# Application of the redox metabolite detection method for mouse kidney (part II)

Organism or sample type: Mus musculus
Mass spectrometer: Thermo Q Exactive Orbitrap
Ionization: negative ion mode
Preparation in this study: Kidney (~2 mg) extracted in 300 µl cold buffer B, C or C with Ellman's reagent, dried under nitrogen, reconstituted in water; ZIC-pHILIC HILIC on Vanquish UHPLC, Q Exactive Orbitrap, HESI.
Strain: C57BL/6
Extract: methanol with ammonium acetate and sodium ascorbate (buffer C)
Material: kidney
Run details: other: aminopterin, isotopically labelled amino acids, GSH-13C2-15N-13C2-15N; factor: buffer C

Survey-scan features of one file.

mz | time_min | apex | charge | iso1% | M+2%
720.972 | 12.80 | 9.5e4 | - | - | -
318.975 | 12.80 | 9.4e4 | - | - | -
135.945 | 12.80 | 9.1e4 | - | - | -
619.986 | 12.80 | 7.5e4 | 2 | 54 | -
237.871 | 12.80 | 7.2e4 | - | - | -
90.971 | 12.84 | 5.0e5 | - | - | -
200.994 | 12.84 | 1.2e5 | - | - | -
249.145 | 12.84 | 8.7e4 | - | - | -
349.042 | 12.86 | 7.2e5 | 1 | 15 | 3
231.992 | 12.87 | 1.5e5 | - | - | -
240.871 | 12.87 | 1.3e5 | - | - | -
190.007 | 12.87 | 1.0e5 | 1 | 20 | -
265.148 | 12.87 | 1.0e5 | - | - | -
100.986 | 12.91 | 7.4e5 | - | - | -
116.929 | 12.91 | 6.6e5 | - | - | -
161.093 | 12.91 | 7.6e4 | - | - | -
254.015 | 12.95 | 9.4e4 | - | - | -
235.954 | 12.95 | 7.8e4 | - | - | -
251.016 | 12.98 | 1.2e5 | - | - | -
131.083 | 12.98 | 1.2e5 | - | - | -
192.920 | 12.98 | 9.4e4 | - | - | -
345.215 | 13.06 | 8.2e4 | - | - | -
188.020 | 13.09 | 1.5e5 | - | - | -
380.048 | 13.09 | 1.1e5 | - | - | -
84.009 | 13.13 | 6.8e5 | - | - | -
127.999 | 13.13 | 1.8e5 | - | - | -
78.959 | 13.13 | 1.1e5 | - | - | -
76.970 | 13.17 | 3.6e5 | - | - | -
224.916 | 13.17 | 1.4e5 | - | - | -
143.108 | 13.20 | 6.5e5 | - | - | -
122.968 | 13.20 | 4.0e5 | - | - | -
264.908 | 13.24 | 8.5e4 | - | - | -
90.971 | 13.27 | 5.2e5 | - | - | -
127.004 | 13.27 | 2.3e5 | - | - | -
94.993 | 13.27 | 1.8e5 | - | - | -
143.108 | 13.31 | 6.7e5 | - | - | -
276.932 | 13.31 | 7.5e4 | - | - | -
78.959 | 13.35 | 9.6e4 | - | - | -
90.971 | 13.38 | 5.5e5 | - | - | -
142.999 | 13.38 | 7.3e4 | - | - | -
